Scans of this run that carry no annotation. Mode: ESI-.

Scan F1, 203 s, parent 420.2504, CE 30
374.2445 = 100

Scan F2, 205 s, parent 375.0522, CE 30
54.9805 = 2
77.8957 = 2
94.9961 = 2
96.9925 = 31
105.0176 = 14
113.9809 = 2
123.8538 = 2
131.0167 = 3
133.0126 = 4
152.9843 = 16
155.0145 = 30
175.0204 = 31
211.0060 = 13
231.0125 = 47
309.0403 = 37
311.0349 = 4
329.0466 = 100

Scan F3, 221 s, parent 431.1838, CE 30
60.9555 = 69
106.1800 = 76
213.7352 = 77
318.1819 = 100
355.1667 = 98

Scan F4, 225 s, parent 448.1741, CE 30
61.9880 = 100
216.7682 = 2
389.1837 = 2

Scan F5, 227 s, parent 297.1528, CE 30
183.0119 = 10
293.7755 = 1
297.1527 = 100

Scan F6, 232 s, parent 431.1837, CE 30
61.9540 = 54
63.8930 = 50
267.1292 = 63
294.0875 = 73
355.1690 = 100

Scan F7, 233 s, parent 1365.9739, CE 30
56.9290 = 68
61.9942 = 61
103.0919 = 71
137.1163 = 66
462.4569 = 85
1299.2349 = 100

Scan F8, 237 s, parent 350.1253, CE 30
61.9879 = 6
96.9599 = 20
265.1477 = 100
350.1255 = 4

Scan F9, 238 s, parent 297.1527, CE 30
183.0117 = 11
230.0248 = 1
297.1526 = 100

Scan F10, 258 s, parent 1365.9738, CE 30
112.8474 = 70
153.1367 = 67
181.1948 = 73
199.9344 = 77
348.4293 = 75
459.9856 = 82
581.4515 = 86
752.1763 = 93
947.3562 = 89
1203.7416 = 98
1243.6000 = 100

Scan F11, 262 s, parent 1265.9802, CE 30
80.9063 = 64
160.9734 = 65
201.0785 = 71
414.9381 = 84
966.5502 = 85
1019.6982 = 100

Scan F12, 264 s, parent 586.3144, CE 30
62.9692 = 9
257.2265 = 21
301.2163 = 100
307.7482 = 11
483.5079 = 13
484.8841 = 11
488.5699 = 11
526.2869 = 22

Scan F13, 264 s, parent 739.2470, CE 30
81.8931 = 11
83.0445 = 13
152.9954 = 92
248.8094 = 14
303.2319 = 32
619.2876 = 100

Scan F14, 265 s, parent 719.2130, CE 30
312.9429 = 94
386.9789 = 100
588.1417 = 65
673.2049 = 85

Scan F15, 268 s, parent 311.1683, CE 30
183.0117 = 12
311.1685 = 100

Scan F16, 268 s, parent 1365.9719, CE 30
84.8932 = 72
231.2189 = 96
245.9656 = 86
346.4118 = 89
485.3722 = 81
923.1773 = 92
1331.5109 = 100

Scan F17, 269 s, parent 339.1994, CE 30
183.0117 = 5
188.8891 = 2
339.2000 = 100

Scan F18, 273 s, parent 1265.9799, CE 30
115.0855 = 100
266.3239 = 73
285.3112 = 81
306.8439 = 79
313.3901 = 83
374.1281 = 98
680.3119 = 88
744.1076 = 85
939.0494 = 99

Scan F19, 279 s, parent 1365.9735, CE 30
64.9799 = 67
78.9470 = 76
98.8741 = 80
221.0594 = 81
224.1748 = 74
505.9106 = 100
572.5026 = 91
650.4495 = 95
855.9820 = 96

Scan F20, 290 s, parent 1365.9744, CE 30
55.9776 = 69
379.3662 = 97
453.4222 = 94
471.3303 = 94
491.3553 = 100

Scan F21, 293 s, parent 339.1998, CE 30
68.8989 = 1
102.9488 = 2
141.9432 = 2
147.8156 = 2
160.0278 = 2
161.8033 = 2
183.0121 = 4
230.1714 = 2
339.1996 = 100

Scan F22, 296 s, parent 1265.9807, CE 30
84.9616 = 71
95.8761 = 78
101.8794 = 80
151.8221 = 75
168.2096 = 87
200.8778 = 80
666.7531 = 90
1262.4930 = 100

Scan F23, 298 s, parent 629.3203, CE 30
52.2992 = 4
61.9880 = 100
66.0585 = 4
66.4194 = 4
91.8079 = 10
148.6271 = 5
170.4947 = 5
255.5036 = 5
330.6291 = 5
547.7999 = 6

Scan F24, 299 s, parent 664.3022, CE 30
78.9589 = 37
96.9597 = 18
96.9694 = 100
149.9487 = 3
213.8533 = 4
320.1705 = 4

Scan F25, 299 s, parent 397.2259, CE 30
50.9361 = 2
96.9599 = 21
106.9534 = 2
229.8041 = 2
246.7969 = 2
367.6777 = 2
397.2263 = 100

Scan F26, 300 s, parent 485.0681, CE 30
55.9921 = 18
74.0645 = 25
117.8807 = 20
167.9114 = 24
240.9989 = 26
245.1749 = 26
248.9889 = 100
262.0515 = 22
283.7188 = 25
300.0225 = 23
307.0111 = 35
315.8240 = 24
367.0274 = 36
387.0338 = 52
406.1898 = 26

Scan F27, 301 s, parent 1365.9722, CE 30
71.8947 = 80
82.0953 = 78
113.8496 = 82
115.9302 = 87
264.7191 = 94
325.9999 = 96
357.7607 = 95
456.1665 = 92
623.3901 = 100
678.4664 = 98

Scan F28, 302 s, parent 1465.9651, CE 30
58.3798 = 61
74.8724 = 74
78.2836 = 100
92.2416 = 69
95.7089 = 67
117.8188 = 70
122.2964 = 68
133.7077 = 97
239.8763 = 79
1200.9532 = 100
1360.6577 = 99

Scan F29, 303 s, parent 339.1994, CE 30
62.0869 = 1
112.1005 = 1
174.2121 = 2
183.0117 = 6
339.1994 = 100

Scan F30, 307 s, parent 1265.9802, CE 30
54.9507 = 56
133.1600 = 75
152.9503 = 79
157.8033 = 77
1073.3365 = 83
1149.9353 = 100

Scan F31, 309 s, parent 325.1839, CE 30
183.0117 = 10
325.1841 = 100

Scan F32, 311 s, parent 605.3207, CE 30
61.9880 = 100
115.1180 = 4
319.0865 = 5
599.4799 = 6

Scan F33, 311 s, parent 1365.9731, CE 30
74.0005 = 87
87.0401 = 87
201.9295 = 90
277.8766 = 81
392.3846 = 97
418.5117 = 96
537.5397 = 96
540.8119 = 100

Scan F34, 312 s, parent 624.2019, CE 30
55.0841 = 21
63.0912 = 16
78.9588 = 100
81.1077 = 20
97.0871 = 20
121.9622 = 18
152.9954 = 99
179.8918 = 37
196.8954 = 31
306.1021 = 22
423.5007 = 24
429.9717 = 21

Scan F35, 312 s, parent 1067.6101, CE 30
58.9882 = 7
73.9156 = 10
172.2086 = 10
227.9366 = 9
283.2427 = 38
327.2326 = 100
394.4620 = 10
456.3696 = 10
483.7762 = 10
524.2762 = 55

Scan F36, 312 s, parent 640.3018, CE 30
64.8979 = 3
78.9589 = 28
96.9601 = 25
96.9694 = 100
338.3842 = 4
408.0050 = 4

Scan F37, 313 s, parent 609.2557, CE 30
61.9879 = 100
260.0078 = 21
283.2432 = 35
293.1744 = 16
327.2308 = 57
347.7352 = 14
354.3735 = 14
524.2784 = 25
609.2539 = 34

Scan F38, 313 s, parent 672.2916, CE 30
55.0192 = 9
56.0672 = 9
78.9588 = 42
82.9087 = 12
93.9080 = 10
128.9596 = 47
201.2413 = 14
213.7497 = 12
214.0484 = 100
303.2328 = 58

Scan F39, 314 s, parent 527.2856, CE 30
146.8119 = 47
185.9255 = 51
328.2361 = 100
329.2395 = 61
330.2427 = 79
341.2942 = 57

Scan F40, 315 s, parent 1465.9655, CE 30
52.9155 = 65
95.0513 = 100
140.9038 = 78
325.3420 = 88
332.2118 = 76
343.9490 = 79
365.4426 = 76

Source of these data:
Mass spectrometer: Thermo Q Exactive Orbitrap
Preparation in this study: Heart tissue (15 mg) extracted with 90% isopropanol, dried, reconstituted in acetonitrile/isopropanol/water with Splash Lipidomix standards. C18 reversed-phase UHPLC, Q Exactive Orbitrap, data-dependent MS/MS, positive and negative mode in separate runs.
Method: negative mode
Run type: pooled QC
Sample: chromatography: Reversed phase; Imtakt Cadenza CD-C18 (150 x 2.1mm, 3um); material: Heart; genotype: CHCHD10 S55L Het
Study: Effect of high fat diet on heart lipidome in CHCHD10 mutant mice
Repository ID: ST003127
